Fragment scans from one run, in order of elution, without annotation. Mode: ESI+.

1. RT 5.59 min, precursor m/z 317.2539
149.058 <100> 177.088 <41> 105.032 <32> 297.293 <22> 178.092 <18>
279.191 <16> 145.082 <15> 150.063 <15> 167.141 <15> 279.229 <14>

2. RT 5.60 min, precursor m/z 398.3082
339.249 <100> 177.088 <58> 141.093 <47> 126.036 <45> 126.091 <45>
395.273 <45> 233.156 <44> 363.284 <42> 106.038 <39> 175.049 <39>

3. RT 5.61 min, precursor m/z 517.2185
163.073 <100> 105.035 <68> 321.107 <48> 283.186 <47> 322.112 <47>
515.253 <47> 117.095 <45> 215.017 <45> 165.020 <44> 95.083 <42>

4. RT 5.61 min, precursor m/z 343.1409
163.074 <100> 105.032 <62> 164.076 <14> 165.078 <13> 343.143 <8>
141.086 <8> 106.033 <7> 341.126 <7> 223.073 <6> 119.088 <5>

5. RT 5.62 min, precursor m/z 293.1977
151.111 <100> 152.114 <19> 161.057 <17> 229.198 <17> 119.083 <16>
177.124 <16> 257.184 <16> 291.192 <15> 179.142 <15> 275.094 <14>

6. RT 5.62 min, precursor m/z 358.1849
163.074 <100> 105.032 <26> 191.104 <19> 164.080 <13> 341.246 <4>
135.078 <4> 106.037 <4> 161.095 <4> 177.097 <3> 169.122 <3>

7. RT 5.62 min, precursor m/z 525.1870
377.187 <100> 177.091 <86> 509.302 <86> 482.772 <83> 453.439 <64>
330.107 <62> 365.231 <62> 187.151 <60> 347.247 <57> 366.155 <57>

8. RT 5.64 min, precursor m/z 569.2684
337.107 <100> 199.172 <36> 149.058 <34> 129.092 <31> 141.086 <26>
207.092 <26> 425.748 <25> 225.213 <23> 470.135 <23> 567.262 <23>

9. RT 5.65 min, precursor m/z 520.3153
184.072 <100> 104.105 <56> 163.072 <32> 502.323 <29> 124.999 <27>
105.033 <25> 185.081 <18> 503.337 <16> 518.323 <13> 221.119 <12>

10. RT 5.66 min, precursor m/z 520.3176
184.071 <100> 163.075 <41> 124.999 <40> 104.105 <26> 502.325 <22>
105.032 <20> 221.112 <16> 185.073 <15> 504.331 <13> 253.142 <11>

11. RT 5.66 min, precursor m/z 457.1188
177.090 <100> 105.032 <49> 275.164 <21> 262.115 <20> 235.091 <15>
261.108 <14> 358.157 <14> 443.198 <14> 326.203 <14> 386.284 <14>

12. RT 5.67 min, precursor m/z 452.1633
177.090 <100> 105.032 <51> 178.092 <14> 450.292 <11> 277.177 <10>
254.136 <8> 165.086 <8> 213.100 <8> 348.200 <8> 131.083 <8>

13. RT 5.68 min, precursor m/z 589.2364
410.323 <100> 351.121 <44> 138.089 <41> 149.057 <35> 365.129 <32>
572.388 <27> 571.343 <23> 587.386 <23> 573.387 <21> 227.127 <21>

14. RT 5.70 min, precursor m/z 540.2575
177.090 <100> 377.194 <60> 201.110 <52> 105.032 <24> 401.217 <13>
505.241 <13> 178.093 <13> 378.199 <12> 111.042 <9> 523.251 <9>

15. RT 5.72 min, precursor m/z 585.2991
177.090 <100> 377.193 <49> 272.218 <43> 105.033 <41> 227.122 <39>
378.201 <37> 201.110 <36> 129.053 <32> 505.236 <30> 205.102 <25>

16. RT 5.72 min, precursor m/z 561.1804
401.214 <100> 160.989 <67> 185.008 <58> 294.209 <56> 273.169 <49>
365.135 <49> 239.056 <46> 275.080 <44> 402.229 <37> 203.022 <33>

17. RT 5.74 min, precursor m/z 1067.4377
545.235 <100> 546.238 <32> 177.092 <11> 399.358 <8> 540.274 <8>
547.239 <6> 201.114 <6> 377.190 <5> 523.253 <5> 548.245 <4>

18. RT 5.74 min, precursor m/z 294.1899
153.025 <100> 277.214 <98> 112.038 <53> 194.125 <49> 209.148 <49>
150.093 <46> 157.015 <44> 189.120 <44> 97.098 <42> 133.100 <42>

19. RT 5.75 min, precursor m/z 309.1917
193.122 <100> 291.197 <14> 194.125 <13> 153.028 <10> 263.197 <8>
307.145 <7> 275.201 <7> 297.111 <5> 239.092 <5> 105.072 <5>

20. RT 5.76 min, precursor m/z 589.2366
587.277 <100> 245.136 <59> 399.228 <59> 281.133 <56> 305.222 <51>
331.188 <51> 91.056 <49> 379.193 <49> 177.123 <46> 112.046 <44>

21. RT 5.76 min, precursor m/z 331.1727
149.059 <100> 105.033 <34> 150.061 <24> 237.095 <7> 106.035 <6>
227.127 <5> 221.097 <5> 265.094 <5> 186.087 <5> 268.298 <5>

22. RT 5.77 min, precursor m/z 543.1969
177.090 <100> 105.030 <79> 541.383 <56> 377.192 <50> 337.099 <35>
178.093 <33> 443.281 <31> 201.110 <31> 378.196 <30> 245.133 <28>

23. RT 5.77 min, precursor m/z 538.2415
177.090 <100> 105.031 <35> 199.095 <24> 399.199 <23> 345.150 <14>
377.196 <12> 309.132 <12> 145.048 <11> 327.144 <10> 337.107 <9>

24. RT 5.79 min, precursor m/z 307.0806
291.193 <100> 163.073 <52> 153.028 <17> 245.188 <17> 153.090 <15>
263.199 <13> 213.127 <13> 292.199 <11> 105.031 <11> 135.081 <11>

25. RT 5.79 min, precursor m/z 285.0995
163.073 <100> 105.032 <59> 164.076 <24> 251.201 <8> 283.188 <6>
149.059 <5> 159.135 <4> 219.200 <4> 106.036 <3> 243.234 <3>

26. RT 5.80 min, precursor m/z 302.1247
163.074 <100> 105.032 <33> 164.078 <14> 165.079 <2>

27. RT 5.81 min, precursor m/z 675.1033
349.059 <100> 350.061 <15> 328.079 <12> 327.076 <9> 329.081 <4>
367.067 <3>

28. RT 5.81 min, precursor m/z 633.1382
307.092 <100> 349.058 <45> 308.096 <24> 328.079 <7> 350.062 <7>
351.064 <6> 105.032 <6> 327.076 <5> 163.075 <4> 329.078 <3>

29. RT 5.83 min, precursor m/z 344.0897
327.077 <100> 328.079 <18> 163.074 <12> 152.061 <11> 105.032 <7>
215.025 <5> 168.056 <5> 153.067 <5> 228.091 <4> 329.084 <3>

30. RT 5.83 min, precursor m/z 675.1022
349.059 <100> 350.059 <26> 328.082 <14> 365.134 <13> 327.074 <12>
351.061 <7> 337.103 <6> 367.070 <6> 329.079 <6> 163.075 <5>

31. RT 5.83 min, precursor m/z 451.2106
282.273 <100> 429.052 <89> 431.255 <83> 297.111 <61> 111.042 <59>
171.112 <54> 335.169 <54> 137.100 <52> 163.075 <52> 245.105 <50>

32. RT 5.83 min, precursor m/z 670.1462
327.077 <100> 328.082 <22> 251.043 <12> 233.033 <10> 215.024 <7>
349.058 <7> 329.084 <6> 163.074 <6> 153.069 <5> 344.100 <5>

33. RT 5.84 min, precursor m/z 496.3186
184.071 <100> 104.106 <51> 124.998 <27> 478.326 <25> 185.078 <15>
105.110 <13> 177.089 <11> 163.013 <8> 479.330 <8> 166.058 <7>

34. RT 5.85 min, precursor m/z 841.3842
111.042 <100> 201.110 <81> 423.195 <71> 838.448 <59> 569.257 <57>
369.155 <55> 641.311 <48> 183.096 <46> 424.215 <36> 105.032 <35>

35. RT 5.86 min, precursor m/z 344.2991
163.074 <100> 105.032 <72> 327.076 <47> 283.260 <27> 164.076 <15>
328.081 <11> 168.052 <11> 240.230 <9> 165.081 <8> 240.135 <8>

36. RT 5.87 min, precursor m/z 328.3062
310.307 <100> 311.312 <34> 303.288 <15> 149.057 <14> 152.059 <14>
292.297 <13> 269.253 <12> 286.279 <12> 105.032 <10> 285.276 <10>

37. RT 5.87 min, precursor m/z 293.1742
153.030 <100> 98.983 <35> 154.035 <13> 149.021 <10> 177.088 <9>
155.106 <8> 153.094 <8> 275.100 <8> 178.087 <7> 125.129 <6>

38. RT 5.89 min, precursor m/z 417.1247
401.215 <100> 383.249 <81> 310.150 <72> 237.223 <67> 288.163 <67>
378.241 <67> 414.395 <67> 163.071 <64> 252.064 <64> 337.225 <64>

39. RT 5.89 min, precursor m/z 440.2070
177.089 <100> 105.032 <19> 301.164 <17> 178.093 <8> 101.058 <8>
123.041 <5> 377.195 <5> 302.164 <5> 423.196 <2> 308.147 <2>

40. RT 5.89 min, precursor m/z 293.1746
153.030 <100> 98.984 <22> 105.032 <9> 155.034 <9> 177.089 <7>
277.211 <7> 231.063 <5> 207.138 <5> 153.074 <5> 251.991 <5>

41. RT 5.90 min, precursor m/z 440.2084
177.090 <100> 301.162 <21> 105.032 <16> 178.092 <12> 101.057 <8>
377.198 <5> 377.082 <2> 325.037 <2>

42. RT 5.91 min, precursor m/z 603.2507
365.135 <100> 261.108 <89> 366.138 <43> 377.199 <27> 105.033 <21>
163.074 <20> 262.109 <17> 164.079 <16> 227.160 <15> 111.044 <12>

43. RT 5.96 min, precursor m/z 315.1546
149.058 <100> 177.088 <35> 105.033 <23> 150.061 <19> 175.009 <13>
261.217 <12> 313.174 <10> 199.169 <7> 277.130 <6> 177.019 <6>

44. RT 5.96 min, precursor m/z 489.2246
473.275 <100> 487.332 <37> 474.285 <36> 295.184 <30> 295.220 <27>
486.406 <23> 487.227 <23> 487.299 <22> 147.114 <20> 356.226 <20>

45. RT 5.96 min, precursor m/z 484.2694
177.089 <100> 273.166 <66> 449.255 <25> 105.032 <23> 201.108 <22>
467.263 <17> 227.123 <16> 360.182 <12> 345.222 <12> 450.248 <12>

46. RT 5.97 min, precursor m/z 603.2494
153.031 <100> 365.134 <84> 293.186 <76> 315.170 <69> 261.108 <47>
366.136 <34> 309.121 <27> 259.165 <24> 125.095 <21> 545.336 <21>

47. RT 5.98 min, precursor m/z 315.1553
149.059 <100> 177.089 <31> 105.032 <25> 175.011 <20> 150.064 <13>
263.236 <11> 106.034 <11> 313.220 <10> 109.099 <8> 282.174 <7>

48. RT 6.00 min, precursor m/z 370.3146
309.277 <100> 253.205 <29> 105.034 <24> 183.133 <20> 223.154 <20>
131.078 <19> 279.237 <19> 106.083 <19> 247.083 <19> 163.992 <17>

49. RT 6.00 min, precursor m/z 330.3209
149.059 <100> 105.032 <38> 177.090 <36> 312.322 <26> 191.111 <16>
150.062 <14> 279.230 <13> 253.215 <10> 313.327 <10> 268.306 <10>

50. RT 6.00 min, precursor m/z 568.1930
149.058 <100> 341.100 <69> 193.084 <52> 105.032 <34> 150.062 <17>
342.102 <12> 194.089 <10> 386.123 <5> 343.105 <4> 106.034 <3>

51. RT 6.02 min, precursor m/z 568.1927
149.058 <100> 193.084 <53> 341.101 <43> 105.032 <29> 150.061 <13>
342.106 <13> 194.088 <6> 565.329 <3> 363.240 <3> 385.125 <3>

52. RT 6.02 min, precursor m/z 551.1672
149.058 <100> 193.084 <40> 105.032 <24> 261.103 <9> 150.060 <8>
163.077 <8> 155.106 <6> 106.037 <6> 341.097 <6> 239.129 <6>

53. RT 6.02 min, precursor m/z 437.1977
177.090 <100> 115.075 <23> 105.032 <19> 315.178 <13> 178.093 <12>
377.196 <9> 316.183 <4> 123.044 <4> 116.078 <2> 179.095 <2>

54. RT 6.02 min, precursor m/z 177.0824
105.032 <100> 106.038 <33> 123.044 <30> 105.068 <12> 124.052 <11>
143.051 <11> 156.055 <11> 119.049 <11> 125.046 <11> 165.022 <11>

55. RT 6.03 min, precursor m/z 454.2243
177.090 <100> 115.074 <24> 105.032 <14> 315.178 <11> 377.193 <7>
178.092 <5> 116.077 <2> 378.198 <2>

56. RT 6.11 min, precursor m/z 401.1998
201.110 <100> 163.073 <65> 105.032 <27> 273.169 <17> 202.115 <13>
255.157 <12> 183.099 <12> 111.045 <12> 101.059 <11> 129.054 <9>

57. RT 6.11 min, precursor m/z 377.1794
177.088 <100> 105.031 <49> 178.093 <26> 183.102 <19> 129.049 <18>
163.076 <15> 123.043 <15> 106.035 <11> 195.101 <11> 255.156 <11>

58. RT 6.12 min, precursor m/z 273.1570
129.052 <100> 183.101 <79> 111.043 <67> 101.056 <39> 271.174 <33>
153.069 <30> 129.092 <27> 165.086 <27> 201.110 <27> 257.243 <27>

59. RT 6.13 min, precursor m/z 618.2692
601.321 <100> 602.326 <36> 201.111 <30> 111.043 <20> 129.052 <19>
603.330 <11> 177.090 <10> 320.139 <10> 317.129 <10> 105.033 <9>

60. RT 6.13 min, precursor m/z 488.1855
317.131 <100> 320.135 <19> 457.171 <18> 105.032 <12> 458.179 <10>
318.132 <9> 275.076 <9> 177.090 <9> 257.069 <7> 123.043 <6>

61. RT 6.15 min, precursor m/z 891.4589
201.111 <100> 273.167 <92> 473.273 <69> 873.484 <57> 801.426 <53>
111.043 <42> 601.319 <40> 401.215 <35> 874.486 <34> 129.053 <29>

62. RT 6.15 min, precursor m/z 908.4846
201.110 <100> 873.486 <60> 111.043 <46> 473.273 <45> 273.166 <43>
202.114 <24> 874.487 <24> 129.054 <23> 891.494 <23> 801.425 <20>

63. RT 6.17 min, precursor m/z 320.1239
257.067 <100> 105.033 <84> 275.079 <73> 166.999 <40> 281.240 <35>
197.006 <32> 156.087 <30> 254.104 <28> 127.114 <27> 201.109 <27>

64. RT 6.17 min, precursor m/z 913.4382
641.315 <100> 441.213 <84> 495.258 <74> 111.042 <70> 201.111 <64>
910.524 <57> 101.060 <54> 442.210 <54> 841.411 <52> 183.099 <47>

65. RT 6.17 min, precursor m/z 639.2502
637.261 <100> 637.318 <62> 365.135 <31> 337.104 <15> 163.073 <14>
320.134 <14> 367.240 <12> 343.214 <12> 366.137 <11> 443.256 <11>

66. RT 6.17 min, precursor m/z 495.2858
273.168 <100> 337.136 <22> 477.297 <19> 201.107 <17> 274.171 <17>
338.134 <15> 111.043 <13> 109.101 <11> 275.174 <11> 493.284 <10>

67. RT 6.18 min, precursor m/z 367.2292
365.134 <100> 243.098 <4>

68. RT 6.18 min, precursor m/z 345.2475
163.074 <100> 105.032 <29> 129.053 <28> 164.077 <26> 255.193 <12>
127.146 <11> 111.043 <8> 101.058 <6> 147.064 <4> 256.200 <4>

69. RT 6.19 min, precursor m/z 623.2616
438.346 <100> 387.171 <67> 365.129 <64> 343.221 <62> 453.244 <56>
273.174 <54> 321.099 <54> 322.116 <52> 603.321 <49> 307.195 <48>

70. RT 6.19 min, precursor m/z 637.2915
337.103 <100> 367.239 <50> 338.104 <48> 617.337 <40> 365.133 <30>
319.192 <29> 184.070 <28> 334.153 <27> 616.347 <24> 617.447 <23>

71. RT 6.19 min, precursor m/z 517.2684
321.110 <100> 321.236 <78> 322.243 <68> 273.167 <64> 377.130 <61>
314.158 <59> 245.138 <58> 349.184 <54> 362.130 <53> 222.050 <49>

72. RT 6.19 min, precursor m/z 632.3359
615.334 <100> 337.104 <87> 616.336 <38> 111.043 <29> 365.135 <24>
617.349 <20> 317.202 <13> 129.053 <13> 485.272 <10> 215.126 <10>

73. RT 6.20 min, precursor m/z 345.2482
163.074 <100> 129.053 <51> 255.193 <25> 105.032 <25> 164.077 <21>
111.042 <15> 101.058 <7> 127.147 <6> 201.109 <4> 273.202 <4>

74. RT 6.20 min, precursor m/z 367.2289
365.134 <100> 177.089 <23> 105.033 <5> 243.158 <5> 243.100 <4>
178.092 <3>

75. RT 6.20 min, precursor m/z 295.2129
277.214 <100> 151.111 <37> 278.219 <36> 257.248 <28> 125.093 <24>
231.207 <23> 207.134 <21> 249.217 <20> 153.089 <18> 107.083 <17>

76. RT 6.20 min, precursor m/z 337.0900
335.124 <100> 149.024 <25> 106.036 <21> 327.677 <20> 239.092 <17>
163.135 <16> 241.264 <16> 167.138 <15> 325.152 <15> 109.094 <14>

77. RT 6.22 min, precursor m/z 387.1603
177.089 <100> 105.033 <37> 263.126 <22> 275.255 <21> 185.084 <13>
310.178 <12> 229.015 <10> 297.131 <10> 355.215 <10> 151.003 <10>

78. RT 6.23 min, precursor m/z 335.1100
150.062 <100> 149.058 <95> 279.057 <34> 151.059 <30> 333.330 <28>
105.033 <26> 179.003 <26> 244.150 <26> 197.062 <22> 201.124 <22>

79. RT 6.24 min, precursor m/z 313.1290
149.022 <100> 149.058 <49> 91.053 <39> 177.090 <33> 150.026 <17>
92.056 <11> 105.033 <11> 205.084 <10> 150.061 <9> 279.231 <5>

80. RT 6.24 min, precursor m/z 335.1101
149.060 <100> 150.062 <79> 105.032 <72> 121.101 <53> 151.096 <51>
139.109 <44> 165.089 <44> 218.130 <42> 219.103 <42> 221.121 <42>

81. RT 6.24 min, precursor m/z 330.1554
149.057 <100> 105.032 <24> 91.052 <13> 149.022 <13> 150.059 <12>
313.237 <11> 328.080 <6> 168.014 <6> 222.103 <6> 284.144 <6>

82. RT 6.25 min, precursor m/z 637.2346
337.104 <100> 338.104 <45> 335.119 <36> 105.032 <34> 177.090 <24>
336.125 <24> 149.019 <19> 367.250 <19> 143.105 <18> 321.107 <18>

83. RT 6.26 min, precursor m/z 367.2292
365.135 <100> 131.109 <3> 213.085 <3> 243.104 <2> 365.265 <2>
295.184 <2> 302.993 <2>

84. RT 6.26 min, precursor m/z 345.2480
129.053 <100> 163.074 <93> 105.032 <50> 111.043 <32> 147.064 <20>
255.193 <19> 127.146 <16> 101.059 <14> 164.078 <12> 343.212 <11>

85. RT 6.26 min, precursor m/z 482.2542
143.105 <100> 177.089 <43> 105.032 <14> 144.109 <11> 178.093 <5>
343.210 <4> 113.096 <3> 465.241 <3> 395.204 <3> 463.152 <3>

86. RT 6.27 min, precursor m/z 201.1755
103.074 <100> 117.088 <83> 181.153 <41> 163.146 <36> 170.049 <34>
131.105 <33> 139.113 <28> 145.118 <26> 113.067 <23> 102.063 <21>

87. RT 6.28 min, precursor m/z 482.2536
143.105 <100> 177.088 <33> 144.107 <12> 178.094 <11> 105.032 <9>
160.989 <6> 445.322 <5> 106.035 <4> 205.082 <4> 479.318 <4>

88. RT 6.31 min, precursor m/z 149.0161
121.027 <100> 122.030 <10> 105.032 <10> 93.031 <6>

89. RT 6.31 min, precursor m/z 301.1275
177.089 <100> 299.055 <40> 207.023 <25> 105.030 <24> 285.268 <23>
178.093 <21> 121.105 <18> 245.084 <17> 249.146 <16> 158.091 <15>

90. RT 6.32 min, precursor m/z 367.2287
365.135 <100> 309.281 <4> 131.105 <4> 171.102 <4> 227.103 <3>
299.146 <3> 139.079 <3> 152.109 <2> 195.124 <2> 238.149 <2>

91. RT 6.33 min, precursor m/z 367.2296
365.134 <100> 177.088 <3> 109.103 <2> 129.051 <2> 151.118 <2>
275.072 <2> 361.358 <2>

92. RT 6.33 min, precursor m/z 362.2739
163.074 <100> 255.193 <84> 129.053 <56> 105.032 <36> 273.209 <18>
164.077 <16> 201.109 <15> 111.042 <14> 256.196 <12> 321.106 <9>

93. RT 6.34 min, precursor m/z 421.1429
341.262 <100> 342.269 <13> 227.202 <9> 271.250 <5> 132.967 <5>
95.072 <5> 309.209 <4> 223.189 <4> 325.654 <4> 401.211 <4>

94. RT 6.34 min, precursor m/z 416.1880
319.282 <100> 177.089 <48> 320.284 <24> 151.097 <22> 199.170 <17>
133.086 <12> 178.098 <11> 105.033 <10> 401.216 <8> 161.097 <7>

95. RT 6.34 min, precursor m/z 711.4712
365.136 <100> 367.243 <76> 366.138 <33> 368.249 <18> 319.282 <14>
336.310 <12> 416.259 <11> 521.340 <10> 367.143 <10> 401.270 <9>

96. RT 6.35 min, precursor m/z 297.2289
169.120 <100> 279.229 <95> 177.090 <51> 95.085 <33> 153.125 <29>
137.129 <23> 127.111 <23> 257.247 <23> 109.100 <22> 280.236 <20>

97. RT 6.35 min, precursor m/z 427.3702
324.324 <100> 325.327 <17> 177.089 <5> 233.113 <4> 105.034 <3>
326.332 <3> 263.155 <3> 367.246 <3> 365.661 <2> 402.159 <2>

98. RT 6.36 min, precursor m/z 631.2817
337.107 <100> 319.225 <43> 335.129 <32> 149.056 <28> 177.088 <24>
245.127 <23> 337.227 <22> 336.122 <19> 279.232 <19> 337.276 <18>

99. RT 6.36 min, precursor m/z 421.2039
341.263 <100> 342.266 <18> 164.079 <12> 405.323 <10> 239.141 <9>
181.074 <8> 418.172 <8> 419.191 <8> 231.060 <7> 123.080 <7>

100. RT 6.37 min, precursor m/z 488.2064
149.058 <100> 177.089 <65> 349.163 <29> 105.033 <28> 178.093 <14>
106.035 <8> 150.062 <8> 350.163 <8> 389.219 <4> 455.199 <4>

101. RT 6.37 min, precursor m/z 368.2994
106.085 <100> 366.136 <73> 307.261 <15> 350.304 <12> 345.207 <11>
151.108 <11> 275.196 <10> 308.258 <8> 327.197 <8> 107.088 <8>

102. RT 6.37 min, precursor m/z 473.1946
149.058 <100> 105.032 <82> 177.089 <74> 150.060 <25> 178.095 <23>
349.159 <22> 471.294 <13> 265.165 <12> 179.094 <11> 233.092 <10>

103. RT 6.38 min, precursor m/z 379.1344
105.031 <100> 177.089 <93> 139.006 <39> 320.136 <39> 362.330 <37>
376.226 <37> 339.157 <35> 167.002 <32> 237.094 <30> 149.091 <29>

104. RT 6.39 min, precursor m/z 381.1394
379.149 <100> 257.068 <44> 105.031 <27> 275.079 <24> 185.011 <21>
177.094 <16> 195.119 <15> 201.110 <13> 347.132 <12> 363.307 <12>

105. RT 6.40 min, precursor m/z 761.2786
571.351 <100> 379.109 <79> 451.353 <74> 231.084 <67> 410.716 <67>
624.280 <65> 251.156 <63> 289.051 <63> 621.383 <63> 257.062 <60>

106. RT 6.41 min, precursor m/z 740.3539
177.089 <100> 201.111 <53> 377.194 <41> 577.298 <39> 401.214 <33>
105.032 <31> 723.356 <22> 111.043 <19> 529.260 <18> 378.194 <15>

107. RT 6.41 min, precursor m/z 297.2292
279.230 <100> 153.127 <65> 251.236 <55> 261.220 <35> 177.089 <31>
280.234 <30> 183.136 <26> 123.115 <26> 149.131 <24> 169.157 <20>

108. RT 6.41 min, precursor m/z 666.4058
184.072 <100> 367.245 <58> 124.999 <26> 368.248 <18> 185.076 <15>
365.136 <13> 353.239 <6> 369.168 <5> 367.147 <5> 166.060 <4>

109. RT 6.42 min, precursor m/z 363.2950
129.053 <100> 255.192 <79> 327.253 <50> 111.042 <45> 164.079 <33>
256.197 <30> 215.126 <28> 163.074 <24> 273.205 <19> 328.255 <16>

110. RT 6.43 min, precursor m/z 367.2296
365.134 <100> 131.103 <3> 243.098 <3> 115.089 <2> 365.219 <2>
107.087 <2> 149.021 <2> 353.246 <2>

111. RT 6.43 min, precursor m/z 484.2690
177.090 <100> 349.163 <34> 105.032 <21> 178.092 <14> 345.228 <14>
350.166 <6> 145.120 <5> 273.170 <5> 155.068 <5> 217.105 <5>

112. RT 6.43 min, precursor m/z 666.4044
184.071 <100> 367.243 <92> 368.249 <46> 365.135 <45> 124.999 <31>
664.470 <18> 369.252 <17> 663.451 <17> 502.362 <15> 295.226 <15>

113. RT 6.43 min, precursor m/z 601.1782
291.075 <100> 251.046 <54> 365.134 <43> 349.117 <30> 584.415 <23>
301.140 <21> 261.109 <19> 422.360 <19> 215.028 <18> 105.034 <17>

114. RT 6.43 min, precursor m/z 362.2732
163.073 <100> 255.193 <36> 105.033 <35> 129.053 <26> 164.078 <14>
215.128 <13> 327.253 <12> 111.042 <9> 273.203 <8> 147.063 <7>

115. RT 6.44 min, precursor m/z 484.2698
177.090 <100> 349.163 <26> 105.032 <24> 178.093 <11> 345.227 <11>
467.260 <5> 145.121 <5> 217.105 <4> 255.158 <4> 350.164 <4>

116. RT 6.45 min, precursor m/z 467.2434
177.089 <100> 105.032 <26> 385.291 <19> 349.163 <17> 345.225 <15>
178.094 <13> 212.044 <9> 163.130 <8> 217.107 <8> 350.173 <7>

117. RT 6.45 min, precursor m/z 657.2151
105.033 <100> 177.089 <99> 365.134 <39> 377.189 <34> 655.386 <30>
291.080 <28> 123.045 <27> 343.151 <26> 379.155 <24> 641.482 <23>

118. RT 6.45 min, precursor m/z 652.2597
177.090 <100> 337.102 <61> 377.195 <30> 105.032 <23> 338.104 <17>
178.093 <13> 378.198 <11> 123.045 <10> 365.133 <8> 636.263 <8>

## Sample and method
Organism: Homo sapiens
MS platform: maXis
Material: skin swab
Title: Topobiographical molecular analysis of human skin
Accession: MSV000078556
